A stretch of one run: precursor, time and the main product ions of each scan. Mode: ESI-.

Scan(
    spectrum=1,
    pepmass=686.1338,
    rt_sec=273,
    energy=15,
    masses=np.array([78.9599, 167.0428, 228.1409, 229.1345, 236.0664, 248.0287, 249.0339, 326.0427, 327.0423, 327.0535, 346.0856, 358.0863, 359.0880, 391.0597, 399.1771, 411.0419, 413.0351, 489.0840, 639.1193, 642.2932, 668.1234, 686.1332]),
    heights=np.array([8, 9, 6, 7, 7, 31, 13, 25, 8, 6, 7, 11, 18, 8, 9, 13, 17, 6, 7, 9, 8, 100])
)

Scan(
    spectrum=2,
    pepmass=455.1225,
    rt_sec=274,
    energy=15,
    masses=np.array([78.9591, 96.9691, 97.1132, 121.9374, 126.0171, 133.0153, 138.9770, 139.0065, 143.0478, 180.0133, 182.0273, 184.0265, 185.0748, 213.0172, 255.0870, 261.0327, 275.0184, 281.8101, 283.9251, 366.0019, 373.0217, 418.9175]),
    heights=np.array([100, 91, 71, 27, 39, 30, 38, 20, 41, 45, 65, 36, 20, 96, 19, 35, 26, 25, 38, 18, 39, 31])
)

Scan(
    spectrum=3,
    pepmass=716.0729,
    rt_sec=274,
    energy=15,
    masses=np.array([146.0822, 203.9160, 228.9751, 261.9153, 263.9195, 265.9510, 278.9284, 294.0715, 312.9937, 357.0878, 392.9972, 395.0027, 396.1182, 408.9908, 409.9978, 411.0071, 557.3812, 640.6179, 668.0806, 693.2930, 699.2996, 716.0728]),
    heights=np.array([8, 10, 23, 14, 15, 16, 14, 16, 20, 20, 16, 8, 17, 44, 9, 11, 13, 8, 9, 11, 11, 100])
)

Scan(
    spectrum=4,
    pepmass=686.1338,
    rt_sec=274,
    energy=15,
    masses=np.array([78.9579, 167.0446, 168.0471, 172.9988, 181.0285, 193.0610, 225.0295, 248.0292, 248.0645, 295.0753, 326.0347, 326.0421, 357.0868, 358.0938, 399.1796, 411.0400, 413.0355, 535.9089, 642.2932, 643.2970, 686.1267, 686.1434]),
    heights=np.array([23, 38, 14, 23, 17, 18, 14, 33, 18, 19, 15, 22, 40, 19, 18, 54, 55, 14, 63, 16, 78, 100])
)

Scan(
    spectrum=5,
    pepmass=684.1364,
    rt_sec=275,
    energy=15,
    masses=np.array([78.9591, 167.0455, 172.9960, 193.0588, 236.0643, 248.0306, 249.0670, 294.0698, 309.0958, 326.0423, 345.0822, 357.0820, 357.0925, 358.0901, 377.0520, 379.0716, 411.0417, 412.0452, 642.3038, 666.1370, 668.1374, 684.1356]),
    heights=np.array([5, 6, 3, 6, 4, 19, 3, 2, 2, 26, 6, 3, 7, 4, 2, 5, 31, 4, 3, 3, 2, 100])
)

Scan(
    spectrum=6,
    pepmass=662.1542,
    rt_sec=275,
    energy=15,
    masses=np.array([78.9582, 125.0358, 146.0835, 179.0453, 193.0585, 210.0887, 275.1071, 276.1096, 309.0937, 323.1006, 355.0751, 357.0881, 358.0918, 389.0588, 390.0631, 391.0547, 533.1098, 564.1792, 565.1824, 566.1637, 644.1412, 662.1539]),
    heights=np.array([3, 2, 3, 2, 1, 2, 10, 2, 12, 3, 3, 20, 2, 29, 5, 4, 3, 7, 4, 1, 6, 100])
)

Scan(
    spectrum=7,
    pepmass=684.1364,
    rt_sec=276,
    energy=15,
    masses=np.array([78.9579, 128.0334, 171.0104, 172.9965, 193.0607, 221.0516, 236.0656, 248.0296, 276.0579, 294.0706, 298.0203, 326.0426, 327.0456, 345.0850, 357.0900, 379.0705, 399.1878, 411.0420, 412.0469, 413.0438, 656.2818, 684.1363]),
    heights=np.array([2, 2, 2, 12, 4, 3, 14, 14, 4, 3, 3, 12, 5, 4, 16, 3, 4, 43, 5, 3, 2, 100])
)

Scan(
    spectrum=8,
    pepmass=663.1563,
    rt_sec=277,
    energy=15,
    masses=np.array([96.9687, 125.0359, 127.0521, 128.0155, 166.0995, 217.1181, 257.0986, 275.1088, 277.1234, 309.0945, 311.0898, 355.0677, 357.0862, 358.0893, 359.0858, 389.0594, 390.0613, 391.0553, 533.1093, 533.1166, 564.1733, 663.1565]),
    heights=np.array([9, 6, 7, 6, 6, 7, 6, 20, 5, 28, 8, 7, 33, 8, 7, 67, 14, 21, 5, 13, 6, 100])
)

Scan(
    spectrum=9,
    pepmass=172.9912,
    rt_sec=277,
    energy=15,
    masses=np.array([93.0331, 172.9925]),
    heights=np.array([94, 100])
)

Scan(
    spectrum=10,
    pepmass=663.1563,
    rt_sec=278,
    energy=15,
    masses=np.array([96.9678, 125.0365, 145.0609, 185.0393, 234.7419, 275.1080, 277.1204, 286.0507, 309.0950, 323.1018, 357.0882, 359.0822, 374.4351, 389.0591, 390.0587, 391.0569, 391.0670, 533.1130, 564.1736, 644.1468, 645.1440, 663.1577]),
    heights=np.array([6, 5, 7, 5, 5, 9, 11, 8, 31, 5, 33, 7, 6, 67, 10, 21, 9, 6, 10, 12, 10, 100])
)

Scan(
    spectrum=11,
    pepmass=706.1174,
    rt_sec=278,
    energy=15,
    masses=np.array([78.9594, 150.0190, 167.0436, 182.0258, 193.0605, 203.0770, 226.0313, 236.0643, 268.7809, 274.2087, 294.0662, 326.0419, 327.0510, 357.0881, 389.0612, 409.9749, 411.0423, 593.0571, 620.0359, 621.4855, 688.1121, 706.1169]),
    heights=np.array([10, 6, 10, 4, 3, 4, 4, 4, 4, 5, 10, 13, 4, 44, 16, 5, 8, 4, 4, 20, 4, 100])
)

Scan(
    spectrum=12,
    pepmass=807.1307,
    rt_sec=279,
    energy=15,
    masses=np.array([240.9298, 312.9494, 346.0530, 354.9585, 448.0024, 449.0089, 490.0125, 491.0157, 492.0173, 550.0338, 807.1318]),
    heights=np.array([7, 8, 10, 5, 33, 6, 100, 21, 6, 7, 20])
)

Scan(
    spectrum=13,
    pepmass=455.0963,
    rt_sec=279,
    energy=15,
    masses=np.array([78.9564, 96.9705, 147.0534, 150.9140, 151.0208, 169.0722, 170.0820, 174.9551, 182.0271, 193.0615, 197.9749, 207.8546, 238.8757, 248.0306, 254.9257, 277.0703, 286.8414, 319.7880, 351.1851, 366.8227, 455.0907, 455.1003]),
    heights=np.array([35, 44, 19, 21, 24, 22, 31, 21, 22, 20, 36, 20, 19, 17, 17, 22, 28, 25, 24, 38, 100, 47])
)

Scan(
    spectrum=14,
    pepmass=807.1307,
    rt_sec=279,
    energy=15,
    masses=np.array([312.9476, 346.0517, 354.9581, 448.0022, 490.0117, 491.0160, 550.0324, 807.1297]),
    heights=np.array([11, 10, 4, 34, 100, 22, 9, 14])
)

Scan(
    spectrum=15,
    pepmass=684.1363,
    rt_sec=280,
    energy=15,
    masses=np.array([78.9595, 128.0345, 147.0906, 160.0044, 207.9460, 230.0209, 236.0628, 248.0303, 272.0824, 326.0406, 327.0424, 357.0876, 358.0925, 379.0686, 411.0412, 412.0446, 413.0426, 531.5151, 595.0556, 637.4406, 638.9579, 684.1359]),
    heights=np.array([9, 6, 5, 6, 5, 11, 6, 29, 5, 29, 8, 13, 9, 10, 45, 19, 6, 8, 7, 6, 8, 100])
)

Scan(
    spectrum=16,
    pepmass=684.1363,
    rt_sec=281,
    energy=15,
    masses=np.array([172.9984, 179.1158, 208.0072, 225.0289, 232.0692, 236.0683, 248.0314, 248.0374, 286.9792, 288.8939, 309.0929, 326.0408, 357.0899, 377.0532, 379.0740, 411.0390, 412.0430, 413.0370, 473.8090, 521.1528, 666.1365, 684.1339]),
    heights=np.array([8, 7, 6, 6, 6, 7, 27, 16, 7, 8, 8, 27, 19, 6, 16, 23, 7, 8, 6, 7, 8, 100])
)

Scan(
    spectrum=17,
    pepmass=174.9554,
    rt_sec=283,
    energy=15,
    masses=np.array([86.9754, 93.0343]),
    heights=np.array([89, 100])
)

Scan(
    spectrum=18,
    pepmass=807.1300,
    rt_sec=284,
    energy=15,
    masses=np.array([240.9280, 294.9340, 312.9483, 346.0550, 347.0594, 429.9913, 448.0018, 449.0060, 490.0123, 491.0151, 550.0335, 807.1268]),
    heights=np.array([5, 5, 8, 11, 5, 7, 30, 7, 100, 19, 14, 19])
)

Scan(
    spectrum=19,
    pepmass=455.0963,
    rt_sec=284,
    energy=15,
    masses=np.array([78.9584, 96.9698, 102.9488, 150.9174, 174.9548, 200.1731, 212.0868, 213.0163, 213.0814, 214.1517, 232.8423, 234.9624, 238.8691, 241.0770, 252.9720, 253.8401, 255.0882, 269.0226, 276.8999, 279.8106, 307.8249, 455.0932]),
    heights=np.array([16, 15, 19, 16, 20, 23, 20, 52, 19, 20, 24, 19, 31, 16, 15, 32, 52, 20, 14, 18, 15, 100])
)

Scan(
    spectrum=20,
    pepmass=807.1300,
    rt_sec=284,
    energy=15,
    masses=np.array([78.9588, 240.9301, 282.9396, 294.9371, 312.9517, 346.0555, 429.9885, 448.0007, 490.0132, 491.0141, 492.0162, 550.0312, 807.1270]),
    heights=np.array([5, 10, 10, 6, 11, 13, 11, 24, 100, 26, 5, 19, 33])
)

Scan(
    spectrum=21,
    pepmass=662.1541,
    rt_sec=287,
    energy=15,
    masses=np.array([78.9594, 123.0577, 128.0365, 188.8785, 210.0383, 228.8736, 243.1318, 272.0897, 275.1048, 297.0587, 310.0976, 357.0891, 389.0578, 389.0726, 416.0004, 494.2068, 520.1895, 536.8812, 620.2757, 644.1376, 645.1257, 662.1551]),
    heights=np.array([7, 6, 8, 4, 5, 7, 5, 8, 6, 5, 8, 25, 22, 8, 6, 5, 5, 5, 5, 9, 7, 100])
)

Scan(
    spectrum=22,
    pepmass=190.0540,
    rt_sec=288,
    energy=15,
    masses=np.array([103.8211, 142.0543]),
    heights=np.array([23, 100])
)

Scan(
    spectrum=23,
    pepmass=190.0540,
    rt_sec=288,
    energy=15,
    masses=np.array([168.8653]),
    heights=np.array([100])
)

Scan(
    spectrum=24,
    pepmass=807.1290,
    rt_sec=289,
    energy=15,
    masses=np.array([174.9823, 240.9271, 282.9406, 294.9366, 346.0554, 429.9875, 448.0029, 490.0142, 491.0137, 550.0298, 807.1317]),
    heights=np.array([7, 8, 5, 6, 5, 6, 25, 100, 11, 18, 20])
)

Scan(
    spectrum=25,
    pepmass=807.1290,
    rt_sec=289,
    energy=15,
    masses=np.array([200.9370, 240.9295, 312.9494, 346.0539, 413.0091, 429.9923, 448.0036, 449.0041, 490.0138, 491.0122, 491.0250, 550.0339, 748.6741, 807.1308]),
    heights=np.array([5, 11, 7, 9, 4, 7, 35, 8, 100, 9, 8, 7, 5, 8])
)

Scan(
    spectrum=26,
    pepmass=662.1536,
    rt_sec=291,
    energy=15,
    masses=np.array([78.9580, 78.9618, 89.0255, 96.9699, 150.0678, 194.0522, 255.0201, 275.0676, 275.1089, 309.0919, 316.0321, 323.0962, 357.0850, 379.8356, 389.0585, 389.0717, 436.2342, 560.8215, 564.1708, 618.9666, 644.1454, 662.1542]),
    heights=np.array([6, 10, 8, 11, 9, 8, 8, 7, 14, 12, 7, 7, 29, 7, 56, 9, 7, 8, 11, 8, 9, 100])
)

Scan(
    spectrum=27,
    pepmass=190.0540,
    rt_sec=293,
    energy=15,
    masses=np.array([72.9918, 102.9483, 135.7905]),
    heights=np.array([97, 56, 100])
)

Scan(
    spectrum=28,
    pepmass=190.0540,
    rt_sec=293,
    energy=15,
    masses=np.array([58.9582, 162.8945]),
    heights=np.array([100, 43])
)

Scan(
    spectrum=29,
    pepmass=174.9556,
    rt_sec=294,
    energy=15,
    masses=np.array([86.9747]),
    heights=np.array([100])
)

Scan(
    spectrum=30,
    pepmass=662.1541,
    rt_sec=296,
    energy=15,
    masses=np.array([146.0815, 223.1114, 275.1048, 302.9048, 309.0936, 322.9035, 355.0716, 355.1656, 357.0884, 370.8688, 389.0637, 390.8969, 410.1388, 435.8788, 491.0855, 504.0136, 532.2159, 535.1007, 552.2673, 560.6901, 662.1469, 662.1584]),
    heights=np.array([20, 11, 13, 12, 23, 12, 15, 14, 10, 11, 90, 13, 16, 26, 13, 11, 13, 11, 14, 18, 100, 79])
)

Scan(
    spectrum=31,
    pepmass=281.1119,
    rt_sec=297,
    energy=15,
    masses=np.array([100.0400, 124.0399, 129.0663, 130.0863, 140.0727, 150.9121, 152.0233, 158.9792, 166.8669, 168.9858, 174.0678, 198.9121, 230.8461, 236.0432, 237.1192, 275.8680]),
    heights=np.array([77, 100, 83, 54, 77, 54, 83, 51, 46, 54, 54, 89, 54, 71, 89, 57])
)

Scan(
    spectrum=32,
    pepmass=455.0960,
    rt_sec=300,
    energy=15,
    masses=np.array([78.0710, 87.8782, 161.9103, 174.9590, 184.0881, 186.8784, 194.9183, 194.9648, 213.0156, 213.0826, 214.0919, 215.2163, 226.9102, 228.8863, 233.2639, 243.0901, 255.0873, 258.1241, 370.8224, 406.3618, 413.2180, 455.0933]),
    heights=np.array([43, 40, 96, 36, 35, 45, 40, 31, 46, 37, 44, 35, 37, 43, 31, 45, 100, 39, 56, 31, 31, 60])
)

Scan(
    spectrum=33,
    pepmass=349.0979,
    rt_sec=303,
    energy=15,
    masses=np.array([99.8552, 100.0395, 115.0799, 149.9853, 150.0163, 161.0942, 171.0799, 203.0819, 235.1081, 237.1221, 249.9836, 254.0913, 263.0963, 263.1025, 272.7864, 281.1110, 285.0092, 286.8427, 294.2406, 313.0433, 316.9124, 326.9944]),
    heights=np.array([8, 8, 18, 10, 17, 10, 14, 10, 27, 22, 12, 10, 12, 21, 8, 100, 8, 10, 15, 8, 9, 9])
)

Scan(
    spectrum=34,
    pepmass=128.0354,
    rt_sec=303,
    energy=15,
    masses=np.array([89.0453, 122.8654]),
    heights=np.array([90, 100])
)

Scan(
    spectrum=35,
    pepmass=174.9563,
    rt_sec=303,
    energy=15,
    masses=np.array([130.9658, 139.5614, 146.9597]),
    heights=np.array([47, 100, 47])
)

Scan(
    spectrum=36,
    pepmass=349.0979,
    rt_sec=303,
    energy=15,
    masses=np.array([113.0692, 118.9460, 128.0376, 140.1069, 146.9608, 153.0632, 167.0438, 225.0091, 237.1208, 238.1297, 244.0770, 257.0216, 258.0670, 263.0979, 263.1058, 268.8397, 281.1126, 282.1137, 288.8317]),
    heights=np.array([5, 6, 4, 9, 4, 4, 5, 8, 20, 7, 4, 5, 6, 13, 24, 6, 100, 5, 4])
)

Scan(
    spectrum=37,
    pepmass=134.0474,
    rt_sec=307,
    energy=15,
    masses=np.array([57.0288, 91.0940, 107.0375, 124.1126]),
    heights=np.array([100, 74, 80, 50])
)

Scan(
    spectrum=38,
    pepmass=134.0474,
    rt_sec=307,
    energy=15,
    masses=np.array([81.8240, 104.5680, 107.0354, 134.0464]),
    heights=np.array([86, 35, 67, 100])
)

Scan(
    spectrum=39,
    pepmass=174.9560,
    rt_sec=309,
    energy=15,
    masses=np.array([87.4609, 102.9690, 125.5601, 125.8430, 137.2184]),
    heights=np.array([52, 100, 100, 65, 55])
)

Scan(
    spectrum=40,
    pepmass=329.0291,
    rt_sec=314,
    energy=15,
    masses=np.array([75.0246, 78.9584, 79.9558, 79.9609, 93.9709, 94.9834, 102.9694, 124.0080, 148.8974, 149.0458, 149.9052, 150.9097, 160.9410, 171.9800, 172.8971, 201.8878, 230.0454, 235.0301, 241.0890, 252.1728, 263.1385, 329.0297]),
    heights=np.array([6, 7, 15, 5, 12, 15, 19, 100, 6, 11, 5, 9, 7, 11, 11, 11, 13, 5, 6, 9, 9, 17])
)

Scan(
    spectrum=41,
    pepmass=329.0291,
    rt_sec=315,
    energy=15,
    masses=np.array([81.9542, 104.9297, 106.9832, 123.0442, 124.0075, 125.0124, 126.0005, 126.0046, 132.0583, 150.9106, 192.9851, 204.0916, 242.0359, 270.0954, 285.0533, 329.0262]),
    heights=np.array([15, 9, 13, 15, 100, 10, 35, 15, 29, 11, 10, 40, 54, 21, 12, 75])
)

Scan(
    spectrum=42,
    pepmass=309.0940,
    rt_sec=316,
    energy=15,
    masses=np.array([72.0534, 99.9892, 118.8990, 132.9052, 133.9033, 138.9111, 146.0796, 146.0861, 150.9153, 151.0409, 162.0072, 191.9245, 203.8303, 225.8730, 226.8706, 230.7508, 237.9212, 244.0567, 249.0957, 268.9776, 275.1028, 275.1113]),
    heights=np.array([12, 30, 16, 20, 10, 15, 100, 31, 30, 48, 13, 10, 20, 14, 11, 26, 14, 32, 27, 15, 37, 37])
)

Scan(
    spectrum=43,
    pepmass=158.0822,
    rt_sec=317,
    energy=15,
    masses=np.array([52.9451, 55.9013, 65.8952, 66.9697, 75.9946, 78.9103, 80.0456, 82.0666, 89.8691, 105.1276, 108.1211, 110.1219, 122.0307, 132.0010, 135.9404, 143.8897]),
    heights=np.array([40, 35, 50, 32, 54, 25, 41, 38, 100, 27, 60, 62, 31, 29, 45, 35])
)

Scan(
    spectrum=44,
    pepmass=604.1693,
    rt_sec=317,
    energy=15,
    masses=np.array([167.0457, 180.0540, 188.0374, 193.0605, 194.9080, 207.0389, 236.0657, 294.0670, 326.0378, 326.0464, 328.0402, 340.1919, 381.9001, 407.7766, 472.8465, 474.1089, 476.0036, 478.1109, 481.9189, 540.8164, 551.2347, 604.1692]),
    heights=np.array([36, 9, 21, 14, 10, 9, 21, 20, 29, 67, 20, 13, 7, 8, 9, 10, 7, 13, 10, 9, 9, 100])
)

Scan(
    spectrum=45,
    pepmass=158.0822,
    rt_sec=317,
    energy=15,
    masses=np.array([101.2026, 153.1616]),
    heights=np.array([38, 100])
)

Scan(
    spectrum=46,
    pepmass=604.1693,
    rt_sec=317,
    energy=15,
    masses=np.array([86.0216, 146.0848, 167.0414, 167.0456, 179.0442, 185.9895, 193.0595, 194.9048, 219.0389, 225.0316, 236.0657, 294.0670, 306.8026, 309.0444, 318.9556, 326.0422, 327.0428, 357.0816, 400.1638, 444.8292, 558.9003, 604.1717]),
    heights=np.array([10, 16, 22, 11, 11, 14, 17, 10, 16, 19, 38, 10, 18, 13, 12, 100, 15, 10, 12, 21, 10, 38])
)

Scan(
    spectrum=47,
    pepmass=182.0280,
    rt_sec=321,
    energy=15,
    masses=np.array([52.9581, 62.0014, 77.0459, 93.8895, 107.8862, 108.8477, 110.9383, 115.0548, 120.9050, 121.8520, 122.0595, 124.0394, 134.0212, 134.0250, 137.9992, 139.0097, 141.0056, 142.0126, 157.0838, 162.9045, 176.2134, 182.0253]),
    heights=np.array([12, 14, 19, 11, 12, 13, 17, 11, 59, 13, 38, 11, 23, 36, 12, 100, 16, 26, 25, 34, 16, 26])
)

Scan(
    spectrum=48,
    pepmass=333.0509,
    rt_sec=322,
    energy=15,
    masses=np.array([78.9599, 112.0204, 135.0308, 137.9993, 147.9115, 154.9122, 154.9461, 165.9958, 173.0219, 177.9461, 178.0171, 181.0205, 182.0240, 182.0297, 183.0326, 187.9821, 204.0078, 204.0137, 204.1675, 210.7955, 276.8051, 316.8731]),
    heights=np.array([13, 7, 8, 16, 9, 8, 14, 24, 6, 7, 10, 100, 7, 41, 8, 7, 24, 18, 13, 6, 14, 17])
)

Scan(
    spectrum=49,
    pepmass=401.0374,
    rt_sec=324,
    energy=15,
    masses=np.array([101.0050, 112.9849, 117.9996, 118.1581, 163.9415, 181.0201, 182.0245, 182.0303, 204.0107, 205.0116, 227.9626, 253.9883, 264.8789, 268.8432, 287.0151, 289.8934, 296.0985, 296.9615, 301.7379, 311.8299, 333.0498, 360.3751]),
    heights=np.array([14, 19, 12, 12, 14, 33, 29, 37, 100, 15, 18, 19, 12, 12, 15, 20, 11, 13, 12, 12, 65, 16])
)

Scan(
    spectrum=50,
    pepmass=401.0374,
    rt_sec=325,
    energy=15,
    masses=np.array([100.9347, 138.0028, 138.9854, 149.0513, 165.9965, 167.0024, 181.0196, 182.0288, 183.0319, 204.0099, 205.0151, 213.0543, 214.0502, 218.0404, 228.9052, 229.8992, 248.8958, 267.0753, 271.9274, 322.1221, 333.0530, 358.2090]),
    heights=np.array([8, 23, 9, 11, 26, 11, 55, 31, 19, 100, 9, 13, 10, 7, 27, 7, 8, 30, 10, 11, 76, 10])
)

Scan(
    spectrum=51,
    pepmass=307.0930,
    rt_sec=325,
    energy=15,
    masses=np.array([50.0252, 61.8977, 89.0020, 116.0269, 130.0866, 130.9645, 139.0096, 140.0187, 150.9146, 166.0004, 178.0467, 182.0272, 182.0320, 182.8834, 183.7909, 185.8208, 190.0810, 195.0871, 218.1016, 224.2760, 235.0010, 245.0957]),
    heights=np.array([23, 16, 13, 34, 16, 14, 54, 12, 40, 33, 16, 100, 73, 12, 18, 14, 14, 11, 14, 24, 16, 15])
)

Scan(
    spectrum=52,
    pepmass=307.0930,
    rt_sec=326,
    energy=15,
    masses=np.array([57.0346, 138.0062, 145.9315, 173.9224, 174.9558, 182.0282, 182.2322, 207.8608, 227.8631, 243.8822, 263.1026]),
    heights=np.array([11, 4, 5, 6, 9, 100, 7, 10, 6, 6, 6])
)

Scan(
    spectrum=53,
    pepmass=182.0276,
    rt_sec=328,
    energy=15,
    masses=np.array([139.0105, 147.8913, 164.0196, 182.0263]),
    heights=np.array([100, 40, 83, 33])
)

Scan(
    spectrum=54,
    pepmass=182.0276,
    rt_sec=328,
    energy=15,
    masses=np.array([134.0257, 136.9147, 148.8996, 161.8876, 165.9945]),
    heights=np.array([54, 55, 100, 42, 74])
)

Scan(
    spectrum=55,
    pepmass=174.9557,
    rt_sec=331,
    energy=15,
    masses=np.array([64.2963, 70.1601, 96.9013, 142.8905]),
    heights=np.array([29, 100, 44, 33])
)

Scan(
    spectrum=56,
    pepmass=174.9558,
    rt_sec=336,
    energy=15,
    masses=np.array([69.2831, 86.9759]),
    heights=np.array([100, 42])
)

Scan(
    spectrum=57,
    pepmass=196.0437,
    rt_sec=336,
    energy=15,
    masses=np.array([60.9438, 62.9925, 68.0570, 83.9612, 90.8874, 92.0515, 119.0361, 126.1368, 127.9151, 131.8943, 136.0619, 137.8490, 138.0010, 145.1534, 151.9350, 157.8134, 160.9704, 165.9944, 167.8099, 175.0110, 181.0215, 182.0222]),
    heights=np.array([14, 20, 14, 17, 16, 33, 20, 15, 12, 14, 14, 21, 100, 40, 21, 11, 11, 70, 20, 27, 55, 35])
)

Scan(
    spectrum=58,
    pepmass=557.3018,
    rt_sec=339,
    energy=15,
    masses=np.array([96.9721, 140.0835, 182.0893, 200.1044, 218.9871, 257.1933, 263.8125, 269.2016, 284.1267, 338.8877, 340.2344, 422.1648, 453.2796, 470.2728, 473.8698, 474.9120, 477.9937, 485.2676, 511.7625, 527.2941, 527.3063, 557.3032]),
    heights=np.array([9, 13, 14, 11, 13, 10, 14, 10, 10, 9, 11, 10, 16, 9, 12, 10, 10, 10, 10, 27, 10, 100])
)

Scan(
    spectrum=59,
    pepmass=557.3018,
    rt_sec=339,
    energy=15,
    masses=np.array([140.0813, 182.0923, 200.0340, 200.1051, 239.9785, 269.1969, 273.9531, 286.1500, 296.1716, 308.9937, 354.8822, 383.2627, 384.6693, 408.1451, 427.2743, 485.2856, 490.0305, 527.2922, 527.9798, 540.2544, 540.2910, 557.2992]),
    heights=np.array([9, 16, 4, 11, 4, 9, 6, 6, 10, 4, 5, 4, 5, 5, 5, 8, 5, 36, 7, 8, 5, 100])
)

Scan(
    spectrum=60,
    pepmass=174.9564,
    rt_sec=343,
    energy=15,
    masses=np.array([58.0527, 86.9766]),
    heights=np.array([90, 100])
)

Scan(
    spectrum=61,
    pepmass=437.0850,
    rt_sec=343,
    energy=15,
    masses=np.array([78.9585, 96.9707, 115.0512, 130.9679, 180.9902, 181.9916, 195.0040, 196.0132, 199.0257, 212.0819, 215.0721, 241.0702, 255.0893, 275.0004, 279.1635, 333.1664, 333.9846, 337.7236, 340.7645, 379.1331, 396.1403, 437.0828]),
    heights=np.array([26, 39, 27, 36, 28, 20, 23, 18, 34, 54, 22, 33, 66, 22, 19, 21, 19, 26, 29, 26, 28, 100])
)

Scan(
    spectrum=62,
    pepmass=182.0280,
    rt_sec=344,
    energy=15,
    masses=np.array([73.0484, 83.9107, 93.8760, 95.0480, 107.0364, 114.8687, 121.1613, 121.9941, 130.1547, 131.0282, 138.0016, 139.0117, 140.0152, 142.0126, 165.9978, 169.0141, 182.0258]),
    heights=np.array([25, 42, 40, 30, 38, 20, 17, 20, 14, 16, 100, 70, 16, 24, 18, 53, 80])
)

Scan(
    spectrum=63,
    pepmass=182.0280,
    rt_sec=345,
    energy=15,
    masses=np.array([80.0722, 106.0309, 136.9930, 140.0162, 148.9005, 167.8666, 178.8956]),
    heights=np.array([24, 33, 43, 100, 59, 65, 35])
)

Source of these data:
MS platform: Waters SYNAPT G2-S
